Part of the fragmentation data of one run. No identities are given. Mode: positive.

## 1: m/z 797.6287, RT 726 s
797.628,100
795.530,1
479.326,1
794.558,1
796.048,1

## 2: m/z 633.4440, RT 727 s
633.442,100
479.331,13
631.452,8
480.340,3
629.942,2
630.441,2
631.564,2
197.087,1
311.141,1
311.321,1
217.115,1
456.230,1

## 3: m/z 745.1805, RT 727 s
745.181,100
742.551,16
687.485,9
743.560,9
687.149,8
479.329,5
686.818,5
460.291,4
741.516,2
741.582,2
742.048,2
687.820,2
681.587,2
726.513,2
461.287,2
480.337,1
743.163,1
688.151,1
725.829,1
682.584,1
161.021,1
123.042,1

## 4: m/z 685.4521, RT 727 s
685.450,100
479.335,47
681.982,19
682.140,16
682.482,16
681.805,14
480.342,13
682.576,10
175.137,9
682.982,9
186.130,6
683.479,6
682.780,5
681.470,5
283.266,5

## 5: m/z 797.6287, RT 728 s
797.629,100

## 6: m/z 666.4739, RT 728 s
666.474,100
663.450,14
479.335,8
283.268,5
664.449,5
480.337,3
311.300,2
495.275,2
663.796,2
664.964,2
117.095,2
662.941,2
662.800,2
295.158,2
663.141,1
660.111,1
481.342,1
496.278,1
365.206,1
551.358,1

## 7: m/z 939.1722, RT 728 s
939.172,100
937.660,4
937.165,3
936.677,2
711.032,2
131.105,2

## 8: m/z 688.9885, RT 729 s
687.150,100
686.815,86
687.484,66
688.991,4

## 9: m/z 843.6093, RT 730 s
843.610,100
841.655,49

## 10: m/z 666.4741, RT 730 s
666.474,100
663.445,15
479.336,8
664.453,7
663.132,5
495.278,4
283.268,4
311.303,4
480.336,3
663.530,2
663.794,2
551.339,2
496.270,1
263.133,1
251.096,1

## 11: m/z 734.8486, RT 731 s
734.849,100
731.178,24
687.149,14
732.509,13
731.514,13
687.487,10
733.015,10
479.338,10
731.834,6
686.812,5
731.572,5
480.336,5
730.848,5
732.187,4
687.821,3
733.166,3
186.108,3
731.665,3
732.444,2
86.061,2
175.101,2
706.173,2

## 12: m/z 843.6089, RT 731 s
843.609,100
841.655,11
173.158,1
185.138,1
115.114,1

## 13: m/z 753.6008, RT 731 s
753.601,100
750.187,2
479.333,2
750.522,2
749.861,1
751.497,1
750.860,1
480.338,1
734.516,1
730.153,1
730.500,1

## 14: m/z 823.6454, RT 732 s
823.643,100
822.093,4
821.552,3
479.328,3
820.584,3
821.903,2
752.176,2
686.805,2
706.511,2
820.545,2
821.062,2

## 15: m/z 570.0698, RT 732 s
570.068,100
197.084,4
123.045,4
264.275,3
181.087,3
267.124,3
307.159,3
237.123,2
566.638,2
209.080,2
223.097,2
381.230,2
567.249,2
567.616,2

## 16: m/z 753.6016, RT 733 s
753.602,100
750.526,2
749.858,1
750.189,1
479.336,1
751.499,1
750.857,1

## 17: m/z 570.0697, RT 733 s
570.069,100
123.045,4
567.639,4
169.053,3
163.075,3
264.275,3
567.279,3
237.115,3
107.968,2
223.100,2
323.150,2
567.363,2
195.104,2
177.091,2
568.521,2
566.636,2
209.082,2
158.968,2

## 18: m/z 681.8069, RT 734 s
681.805,100
479.334,26
679.485,23
679.983,19
480.337,9
117.093,6
101.062,5
186.129,3
291.224,3
175.137,3
233.179,3
438.303,3
487.328,2

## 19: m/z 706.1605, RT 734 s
706.162,100
686.813,15
687.481,15
703.510,13
687.153,13
704.512,10
479.335,7
681.814,5
687.814,5
702.991,3
686.142,3
702.499,3
686.486,2
703.998,2
681.469,2
641.532,2
158.967,2
480.337,1
672.462,1
682.139,1
175.136,1
481.336,1

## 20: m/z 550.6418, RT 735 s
550.640,100
479.333,26
480.336,13
311.143,3
481.341,3
298.353,2
547.364,1

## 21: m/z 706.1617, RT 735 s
706.161,100
686.816,9
703.508,8
687.483,7
687.147,7
479.331,6
704.512,5
681.467,3
702.490,3
687.815,3
681.802,2
682.136,2
480.341,2
703.002,2
641.525,2
283.269,2
688.150,1
237.116,1
677.249,1
226.955,1
253.111,1
703.981,1

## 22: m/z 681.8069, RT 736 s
681.804,100
479.336,23
679.485,17
679.983,10
117.092,5
480.341,5
175.136,4
233.180,2
291.221,2
678.544,2
644.461,2
679.574,2
115.078,2
547.319,2

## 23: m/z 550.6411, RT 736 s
550.640,100
479.334,26
480.337,15
311.142,3
298.353,3
481.341,2
124.940,1

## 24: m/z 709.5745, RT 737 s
709.574,100
706.496,69
706.831,44
706.162,40
707.166,19
707.497,7
687.146,6
686.813,4
687.482,3
479.333,3

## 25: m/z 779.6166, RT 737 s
779.617,100
479.336,11
777.047,4
778.048,3
480.334,3
776.544,2
673.142,2
777.851,2
749.547,2
777.545,2
777.804,2
706.496,2
645.958,2

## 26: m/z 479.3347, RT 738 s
479.334,100
124.940,23
311.144,17
312.148,2
142.950,2
98.986,2

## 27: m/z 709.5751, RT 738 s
709.574,100
706.497,44
706.831,29
706.163,27
707.166,17
707.500,6
707.837,2
687.150,2

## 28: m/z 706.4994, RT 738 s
706.497,100
703.511,4
686.814,4
687.150,3
687.484,3
704.515,2
687.817,2
479.334,2
681.467,2
704.817,1
682.472,1
682.140,1
255.241,1
480.333,1
681.806,1
311.298,1
117.094,1
686.137,1
283.266,1
670.471,1
227.203,1
686.471,1

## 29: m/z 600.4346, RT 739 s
600.432,100
479.333,11
197.081,5
226.955,3
158.968,3
237.117,3
183.067,3
481.248,3
281.138,3
598.411,3
211.099,3
387.201,2
543.303,2

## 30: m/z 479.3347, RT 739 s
479.335,100
311.143,18
124.940,16
312.147,4
98.986,3
142.951,1
329.152,1
123.042,1
193.090,1

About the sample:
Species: Homo sapiens
MS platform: maXis
Preparation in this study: C18 reversed-phase UPLC coupled to Bruker Daltonics maXis Impact QTOF mass spectrometer.
Study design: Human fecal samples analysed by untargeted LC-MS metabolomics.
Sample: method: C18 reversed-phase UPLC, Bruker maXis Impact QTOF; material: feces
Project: ONR - Human- QTOF
